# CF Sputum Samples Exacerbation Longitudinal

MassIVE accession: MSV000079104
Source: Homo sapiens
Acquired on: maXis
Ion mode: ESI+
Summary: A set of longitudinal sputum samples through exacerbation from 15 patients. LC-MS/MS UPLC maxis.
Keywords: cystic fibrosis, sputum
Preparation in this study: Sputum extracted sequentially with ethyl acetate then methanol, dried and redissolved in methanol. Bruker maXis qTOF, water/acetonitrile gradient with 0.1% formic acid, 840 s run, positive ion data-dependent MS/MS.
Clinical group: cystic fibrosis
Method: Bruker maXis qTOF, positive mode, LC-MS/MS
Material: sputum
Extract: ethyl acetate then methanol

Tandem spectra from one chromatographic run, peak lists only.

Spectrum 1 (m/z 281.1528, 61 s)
136.0775 999
119.0483 307
137.0794 159
200.0717 159
175.0903 158
132.9604 155
91.0555 151
120.0828 126
152.0869 112
118.0643 109

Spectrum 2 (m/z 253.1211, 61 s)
120.0819 999
234.9499 230
121.0839 201
129.1074 178
216.9380 174
103.0534 168
235.9463 166
198.9284 159
201.9543 154
236.9522 154

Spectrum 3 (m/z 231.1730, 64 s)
129.1051 999
168.9260 805
124.9778 795
150.0273 737
162.0069 728
172.9515 698
163.9582 689
158.9769 669
176.9032 650
173.9213 640

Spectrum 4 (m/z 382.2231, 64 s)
129.1027 999
308.6998 586
204.1358 573
186.1258 569
183.1156 543
314.9023 500
331.2170 465
115.0881 443
156.0830 434
277.0026 421

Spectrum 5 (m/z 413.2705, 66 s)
371.8936 999
129.1015 888
182.0843 881
354.8903 819
334.8612 736
368.8882 700
294.9023 687
370.8843 569
244.8835 541
310.9221 541

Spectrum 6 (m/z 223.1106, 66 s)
120.0824 999
152.9524 391
103.0562 243
101.9493 230
134.9421 182
158.0111 173
116.9394 127
128.9853 127
131.0549 125
141.1006 117

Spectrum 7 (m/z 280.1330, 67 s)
200.0723 999
120.0817 850
91.0546 599
182.0622 530
136.0779 474
172.0744 414
110.0693 400
269.0821 335
236.9481 325
239.9305 325

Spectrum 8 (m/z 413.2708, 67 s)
129.1063 999
352.8712 999
110.0725 963
316.8512 955
274.9025 901
166.0930 865
307.3586 767
338.6717 705
375.1989 705
214.0192 696

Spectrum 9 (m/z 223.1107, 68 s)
120.0822 999
134.9439 210
121.0855 196
104.0588 131
130.0778 99
116.9320 95
152.9541 94
103.0555 81
184.9699 81
163.9632 80

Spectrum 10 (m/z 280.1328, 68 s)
200.0705 999
175.0889 662
120.0816 612
103.0575 492
182.0616 458
91.0548 408
110.0727 396
130.0862 374
130.0654 368
136.0767 356

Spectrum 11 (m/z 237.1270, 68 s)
120.0812 999
218.9371 237
185.9271 193
152.9561 130
168.9263 103
190.0583 99
200.9299 99
179.9702 98
170.9256 96
147.1164 95

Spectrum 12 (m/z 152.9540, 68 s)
116.9329 999
152.9578 726
134.9442 582
133.0170 251
134.9821 216
142.9843 198
136.9593 183
118.9299 162
137.8995 162
136.0733 158

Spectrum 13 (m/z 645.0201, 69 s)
517.1746 999
343.0846 950
335.0774 865
503.1144 865
209.0580 804
611.9880 804
341.1520 792
531.2542 780
135.0052 756
366.0079 756

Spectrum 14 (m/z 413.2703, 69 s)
274.8969 999
370.8930 858
182.0762 813
316.8587 769
281.8911 734
368.3761 690
344.8748 672
374.1703 654
185.0977 637
226.9585 637

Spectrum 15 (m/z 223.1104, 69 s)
120.0820 999
103.0547 358
134.9445 218
121.0887 200
152.9552 140
116.9338 127
104.0576 95
212.9230 80
176.9024 77
136.9419 76

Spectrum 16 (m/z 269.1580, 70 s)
129.1040 999
136.0775 902
137.0785 618
153.0418 482
162.9370 459
128.9883 439
110.0756 424
113.0744 373
198.9598 346
155.0959 327

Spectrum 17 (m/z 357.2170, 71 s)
129.1033 999
240.1381 298
258.1441 280
130.1053 272
139.0893 270
321.3841 225
296.0928 199
231.9416 187
304.9002 179
308.9131 179

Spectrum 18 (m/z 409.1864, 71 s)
126.0557 999
183.1136 758
207.1171 532
352.8762 502
130.0612 422
196.0615 422
325.1510 417
225.1311 412
213.0624 407
319.7094 407

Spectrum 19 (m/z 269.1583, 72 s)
136.0768 999
129.1040 826
119.0497 553
130.0882 336
160.0849 291
120.0814 266
240.1390 221
147.0030 202
239.1515 196
166.0903 190

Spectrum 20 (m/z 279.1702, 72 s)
136.0773 999
116.0710 694
198.9571 666
200.0748 540
129.1046 533
230.9300 498
221.0947 462
201.0729 454
130.0867 447
221.9301 443

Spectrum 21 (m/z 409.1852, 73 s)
126.0566 999
225.1248 602
224.1012 532
183.1167 441
207.1143 441
351.3803 406
287.0570 331
210.0779 323
171.0722 319
225.8954 319

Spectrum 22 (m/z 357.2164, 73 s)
129.1025 999
260.9182 340
212.9231 337
147.1129 295
298.8904 255
254.8767 252
111.0964 249
304.1917 246
192.9612 240
296.8776 234

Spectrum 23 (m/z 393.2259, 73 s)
149.0247 999
164.1085 373
312.9118 370
336.8745 307
230.1413 300
338.8768 296
154.0468 289
110.0717 285
132.1027 282
226.0330 278

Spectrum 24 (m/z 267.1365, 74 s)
120.0815 999
136.0797 415
162.9328 386
230.9364 377
193.0552 354
110.0704 335
168.0805 300
152.9520 287
119.0522 284
194.9179 262

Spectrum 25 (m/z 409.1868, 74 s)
229.1187 999
126.0556 993
316.8522 791
341.2419 701
98.0605 657
183.1154 645
327.8922 432
333.6726 432
276.0641 415
295.8976 415

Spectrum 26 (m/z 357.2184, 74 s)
129.1023 999
240.1356 547
212.9230 507
138.0702 472
338.8951 417
232.9034 397
110.0773 371
285.0778 371
295.9011 371
297.9003 371

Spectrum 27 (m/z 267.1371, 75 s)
120.0814 999
121.0868 292
136.0752 290
103.0566 283
119.0479 258
136.0408 240
129.1037 206
186.0601 201
230.9341 186
91.0553 181

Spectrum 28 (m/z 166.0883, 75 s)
142.9854 999
103.0544 940
97.9581 800
116.9353 701
133.9825 461
124.9734 444
134.9590 415
145.9480 415
143.9831 409
122.9437 403

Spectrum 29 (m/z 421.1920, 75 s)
185.1665 999
213.1625 625
270.1854 614
215.1449 604
344.0437 572
419.2535 550
339.1569 465
207.0994 443
217.0904 443
336.1638 433

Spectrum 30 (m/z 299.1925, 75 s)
110.0704 999
129.1051 922
173.1308 791
156.0782 779
130.0907 746
214.9218 675
257.2482 610
278.9085 552
271.0674 526
195.0790 506

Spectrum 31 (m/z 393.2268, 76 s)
149.0257 999
336.8782 569
309.1809 507
216.1253 411
128.0715 397
321.8873 368
380.0990 349
200.9728 344
238.1137 335
257.2025 335

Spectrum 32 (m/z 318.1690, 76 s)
132.1018 999
187.0712 820
203.1047 792
129.1024 785
120.0830 757
126.0547 757
269.9120 735
159.0780 728
144.0800 628
256.1184 564

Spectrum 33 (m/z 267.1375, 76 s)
120.0810 999
129.1025 399
103.0555 392
134.9435 255
147.1153 255
131.0496 250
152.9529 206
121.0831 181
158.1026 179
182.0077 179

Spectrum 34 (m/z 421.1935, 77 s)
185.1650 999
213.1593 524
156.0764 481
214.1637 392
315.2096 293
207.0978 274
352.8667 250
374.2357 250
126.0547 247
352.6611 247

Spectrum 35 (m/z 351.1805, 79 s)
300.9066 999
132.1041 981
110.0737 736
252.9081 718
129.0667 708
128.9514 690
191.9451 681
299.9097 672
262.7764 663
284.8258 663

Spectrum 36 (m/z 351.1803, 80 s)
129.1044 999
155.0835 618
143.1196 553
132.1042 520
158.9953 455
189.1229 418
306.9121 362
198.0674 353
278.0815 349
175.0991 344

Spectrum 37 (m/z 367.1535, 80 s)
188.0725 999
110.0716 849
172.0628 694
132.0867 589
156.0826 559
303.1374 559
221.1028 515
220.0766 509
267.9309 504
120.0808 500

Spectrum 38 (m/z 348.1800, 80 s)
144.0689 999
239.0697 854
111.0812 836
205.1087 818
116.9351 718
287.0941 708
338.9684 654
212.1164 645
186.9189 636
190.0900 636

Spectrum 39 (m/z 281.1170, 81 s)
120.0819 999
136.0771 599
269.9234 265
91.0542 243
103.0540 243
130.0643 233
268.9059 215
114.0670 203
194.9734 195
238.9190 188

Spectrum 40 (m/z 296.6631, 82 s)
130.0889 999
129.1045 739
278.1595 660
120.0804 543
147.1144 437
234.9092 437
267.9179 381
276.9079 372
200.9459 362
258.9185 362

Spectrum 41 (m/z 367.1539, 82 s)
188.0740 999
118.0677 549
146.0627 508
144.0809 503
230.0873 471
166.0582 425
249.1044 417
323.8802 405
130.0667 384
181.0906 384

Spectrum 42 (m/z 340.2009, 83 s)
129.1056 999
314.9270 940
248.1269 663
256.1280 663
284.6982 613
188.0716 591
260.1946 591
114.0967 583
298.1442 583
261.1111 561

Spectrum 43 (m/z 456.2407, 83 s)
275.1422 999
129.1024 727
155.0867 662
252.1406 639
294.1884 561
127.0899 538
315.9768 532
227.0814 455
259.7558 443
344.9783 438

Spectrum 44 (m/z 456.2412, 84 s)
229.1440 999
127.0902 898
275.1406 547
155.0836 526
246.1380 489
112.0882 404
323.2277 404
323.9365 393
118.0904 388
292.1235 388

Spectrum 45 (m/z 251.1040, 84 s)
234.9536 999
182.9379 496
126.0950 483
216.9309 468
198.9254 372
193.0054 360
212.9175 360
112.0082 296
199.9091 288
131.0184 284

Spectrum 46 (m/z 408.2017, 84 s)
188.0726 999
166.0866 454
212.0935 397
187.1151 376
146.0618 369
159.0969 311
183.1140 309
230.1205 283
341.2470 241
317.7091 239

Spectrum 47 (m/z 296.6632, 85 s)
129.1037 999
130.0862 615
173.1281 529
194.9151 529
147.1137 505
239.9383 450
270.1441 431
169.1314 400
156.0764 396
140.0368 392

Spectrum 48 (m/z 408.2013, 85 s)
188.0735 999
229.1197 432
212.0955 403
205.0963 362
166.0885 337
189.0719 333
246.0716 333
183.1170 329
146.0618 325
261.0789 300

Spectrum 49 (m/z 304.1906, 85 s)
145.1009 999
136.0775 945
212.9192 865
232.9235 856
132.1041 830
279.0718 820
263.9101 687
203.1462 669
187.0223 660
287.0435 660

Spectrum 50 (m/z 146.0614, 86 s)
124.9739 999
117.0574 375
134.9481 336
106.9628 258
91.0523 255
88.9528 248
118.9299 232
126.9725 229
120.9389 209
90.0486 206

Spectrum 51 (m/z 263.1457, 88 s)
234.9529 999
146.0615 979
101.9493 875
239.9167 718
230.9303 529
97.9601 464
198.9300 464
180.9541 457
238.9220 457
249.9516 457

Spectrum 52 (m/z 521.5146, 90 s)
498.4984 999
376.8738 756
368.8193 747
424.9836 729
417.4625 684
468.6955 684
229.1253 675
402.9642 648
293.1448 612
452.0108 612

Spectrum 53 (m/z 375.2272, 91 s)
187.1465 999
197.1302 381
143.1176 306
188.1494 282
161.0926 251
102.0544 249
320.8793 247
110.0725 232
129.1064 228
356.8939 184

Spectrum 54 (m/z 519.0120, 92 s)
480.4727 999
451.4926 892
418.8258 883
373.1124 803
442.5099 776
412.8519 660
441.8358 651
304.9558 624
378.1305 624
226.0838 616

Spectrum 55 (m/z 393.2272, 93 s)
149.0239 999
212.1331 846
230.1416 699
156.0889 486
95.0607 475
231.1418 448
249.9674 442
127.0937 431
243.1178 410
101.0751 399

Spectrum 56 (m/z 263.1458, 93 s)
234.9517 999
218.9399 723
182.0668 510
240.9319 496
191.9479 489
136.9360 482
236.9518 482
142.9843 469
162.9709 469
96.0471 462

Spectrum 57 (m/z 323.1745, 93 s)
120.0821 999
113.0711 377
197.9890 285
129.1105 263
195.9361 245
197.9252 241
245.1452 241
254.0999 230
167.9525 227
278.9285 227

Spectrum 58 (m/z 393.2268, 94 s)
309.1893 999
336.8954 595
149.0264 578
230.1436 528
312.9183 500
365.8746 488
226.9825 471
372.8990 460
270.9986 449
116.0737 443

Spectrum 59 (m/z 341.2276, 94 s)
110.0713 999
276.1712 648
263.1812 547
299.9031 519
218.2029 399
196.0336 355
307.9135 351
231.1693 341
333.2184 336
197.9358 331

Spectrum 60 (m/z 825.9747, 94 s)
825.9755 999
644.0167 867
659.2341 301
688.2379 289
203.0524 277
644.9941 273
138.0585 237
728.6776 237
730.1504 237
645.0380 221

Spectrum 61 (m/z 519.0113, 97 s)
498.5054 999
424.4871 713
401.2629 660
508.0111 567
451.5009 479
395.8369 461
242.1568 444
366.9451 427
374.1742 427
461.1815 427

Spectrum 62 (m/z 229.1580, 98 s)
116.0710 999
170.9638 602
99.0168 429
209.9568 386
109.0310 364
132.9780 358
173.9344 358
140.9025 353
134.9451 342
135.9573 342

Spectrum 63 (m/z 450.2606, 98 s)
330.2190 999
288.2041 426
271.1776 280
347.9937 222
250.1877 197
369.8367 197
450.2658 194
355.1872 192
312.2012 189
112.0750 187

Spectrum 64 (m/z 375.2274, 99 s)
187.1455 999
356.8924 233
142.1247 231
215.1400 199
217.0811 192
139.0541 187
354.8925 167
161.0972 165
287.8972 145
252.0895 138

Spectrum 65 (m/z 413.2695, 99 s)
352.8734 999
202.0533 794
275.2182 767
369.8826 740
129.1025 678
320.3974 678
368.8885 678
357.8827 660
307.1074 651
250.0618 642

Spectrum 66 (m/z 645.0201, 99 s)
267.1237 999
339.3422 894
522.4516 835
505.8501 764
370.9704 729
446.5124 729
496.2767 729
551.1570 717
554.1654 705
574.7419 670

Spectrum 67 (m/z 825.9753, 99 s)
825.9800 999
203.0539 641
644.0142 315
557.9996 252
734.6962 252
676.0646 244
486.1539 240
610.3939 236
530.9973 216
307.1981 212

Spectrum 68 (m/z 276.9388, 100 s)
134.9446 999
116.9309 558
118.9517 545
155.1256 472
229.0832 447
151.0680 441
176.9845 435
152.9552 417
183.9811 417
239.0390 417

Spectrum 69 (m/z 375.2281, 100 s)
187.1461 999
143.1182 270
154.0485 250
101.0747 187
217.0861 166
181.0620 163
294.9091 162
318.8803 160
338.8764 160
200.0536 154

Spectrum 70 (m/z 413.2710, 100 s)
350.8806 999
349.8562 612
335.8745 593
368.8996 554
292.9022 548
280.1163 522
388.8896 503
370.8947 470
251.0604 464
327.0711 451

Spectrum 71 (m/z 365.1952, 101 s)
132.1044 999
244.9220 435
264.9034 430
147.1106 419
159.0788 419
168.0701 387
188.0966 387
196.0615 387
120.0808 381
170.0652 365

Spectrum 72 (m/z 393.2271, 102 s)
356.8903 999
149.0247 889
152.1090 748
198.1171 650
216.1239 552
150.0906 539
354.9073 509
132.1027 472
269.9348 472
294.9058 472

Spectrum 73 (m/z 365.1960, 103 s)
128.1092 999
188.0948 845
323.8780 698
244.1759 512
152.0746 461
132.1023 455
313.1636 455
339.4082 455
115.0490 448
230.1335 448

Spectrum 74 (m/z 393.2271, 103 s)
149.0246 999
216.1289 448
309.1816 328
339.1949 323
129.1051 302
150.0897 205
141.1104 202
128.1166 192
263.1788 192
143.0533 190

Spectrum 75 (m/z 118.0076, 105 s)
108.9604 999
114.9785 444

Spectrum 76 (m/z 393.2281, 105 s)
216.1267 999
149.0244 733
309.1860 694
182.1190 672
269.9214 353
270.9363 349
223.0775 345
291.1681 336
231.1512 331
356.8895 327

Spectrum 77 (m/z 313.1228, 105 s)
276.9117 999
296.9182 862
255.8732 712
224.9117 691
294.9185 671
214.9256 630
138.1403 561
167.0665 500
272.8725 500
269.9120 493

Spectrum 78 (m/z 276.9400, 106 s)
152.9573 999
134.9457 980
116.9320 783
117.9337 703
212.9229 641
234.9499 579
194.9145 512
231.9416 481
166.0631 456
158.9317 407

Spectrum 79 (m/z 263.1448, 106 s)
234.9519 999
98.9766 729
236.9478 722
198.9335 698
221.9613 490
116.9330 471
177.0851 471
152.0697 465
135.9735 459
141.0513 459

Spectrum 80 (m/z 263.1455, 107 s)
234.9511 999
198.9367 877
98.9746 603
134.9844 475
229.9062 475
124.9778 469
133.9782 420
157.0327 420
201.8949 414
144.0285 408

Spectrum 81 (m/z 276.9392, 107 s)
180.9464 999
154.9621 610
198.9619 610
134.9437 581
230.9313 540
112.0882 517
152.9552 482
119.0515 465
258.1513 465
178.9518 430

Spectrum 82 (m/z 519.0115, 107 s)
498.4965 999
451.4951 574
353.1311 559
507.5145 539
401.3319 396
315.7398 366
460.5279 356
279.1379 346
509.1274 341
384.7068 336

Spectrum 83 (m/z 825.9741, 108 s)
825.9716 999
203.0554 734
644.0114 365
520.7335 336
312.1115 303
582.5836 294
668.7623 270
589.4826 265
115.0361 249
274.0869 236

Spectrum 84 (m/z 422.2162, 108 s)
336.8904 999
304.9037 959
203.1042 910
309.8127 628
357.1075 612
388.4162 604
284.1621 596
295.9867 596
255.8828 588
329.8917 588

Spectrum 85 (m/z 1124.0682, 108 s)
203.0548 999
943.9984 646
945.0063 212
1014.2131 189
908.2133 166
221.0668 161
205.0973 158
645.5502 156
898.1473 156
947.9899 148

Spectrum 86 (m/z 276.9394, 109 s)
134.9416 999
234.9521 535
216.9440 448
230.9265 390
159.0945 386
171.0956 294
144.0882 290
242.9223 282
192.9374 278
224.9273 278

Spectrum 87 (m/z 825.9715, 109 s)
825.9765 999
203.0532 629
644.0169 520
633.4916 328
576.3461 309
107.9655 266
368.1775 235
327.1647 228
593.8055 228
204.0569 204

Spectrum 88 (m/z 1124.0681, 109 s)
203.0576 999
944.0126 568
204.0559 281
944.9943 271
868.7786 224
559.3120 204
898.4336 204
881.2236 197
218.0030 180
274.0968 180

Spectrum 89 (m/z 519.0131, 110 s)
451.4876 999
442.4972 959
498.5086 928
489.5038 888
390.2540 690
404.7000 634
396.7244 602
408.1303 595
463.8351 563
424.4771 555

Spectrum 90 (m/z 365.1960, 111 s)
132.1027 999
281.1572 927
174.1140 586
128.1077 518
188.0942 402
122.0616 391
230.9334 380
260.9439 333
120.0808 293
165.1044 290

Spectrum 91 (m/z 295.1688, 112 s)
120.0830 999
101.0731 682
203.8992 594
157.0701 580
233.9067 547
141.0466 540
232.9094 526
130.1066 513
158.0969 513
158.9307 472

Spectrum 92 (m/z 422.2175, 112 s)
126.0564 999
243.1345 751
221.1289 655
197.1295 634
297.9930 517
309.9073 503
138.0678 496
204.1436 489
239.1423 482
321.1985 475

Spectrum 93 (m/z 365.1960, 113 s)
132.1041 999
128.1081 472
122.0613 465
110.0746 403
188.0925 349
157.1324 280
281.1453 278
227.1212 268
194.9100 247
126.0953 237

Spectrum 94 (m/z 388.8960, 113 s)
370.8885 999
149.0256 729
297.9072 663
300.9075 663
290.8991 655
268.0580 647
294.9035 639
240.0307 622
255.0589 614
330.9372 606

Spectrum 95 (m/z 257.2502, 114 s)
236.9496 999
200.9290 514
237.9479 428
254.9656 362
148.9178 341
158.9087 321
164.0194 300
249.9485 288
88.9547 284
186.9162 280

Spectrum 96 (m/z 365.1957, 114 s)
132.1039 999
128.1076 979
130.0884 569
170.0845 559
122.0610 533
120.0830 518
323.8722 456
230.0360 414
129.1041 399
131.0594 388

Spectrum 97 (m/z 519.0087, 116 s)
507.4981 999
498.4924 787
474.8076 517
451.4902 465
457.8156 431
442.4992 425
358.8924 390
445.9995 385
408.8060 373
457.0835 373

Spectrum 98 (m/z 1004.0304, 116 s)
944.0010 999
945.0228 401
777.6187 366
879.5701 320
512.3342 259
905.6301 239
684.0362 231
855.6129 231
740.3928 212
750.3577 201

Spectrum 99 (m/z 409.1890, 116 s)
370.8861 999
318.8502 905
201.1257 760
307.8856 700
323.2286 675
341.2401 675
344.1434 649
243.8662 623
299.9211 606
291.0903 598

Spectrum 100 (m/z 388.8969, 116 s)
149.0252 999
141.0678 472
346.9068 472
294.8982 413
254.0968 368
251.0762 363
260.1216 336
199.0883 331
284.9064 327
299.9088 322
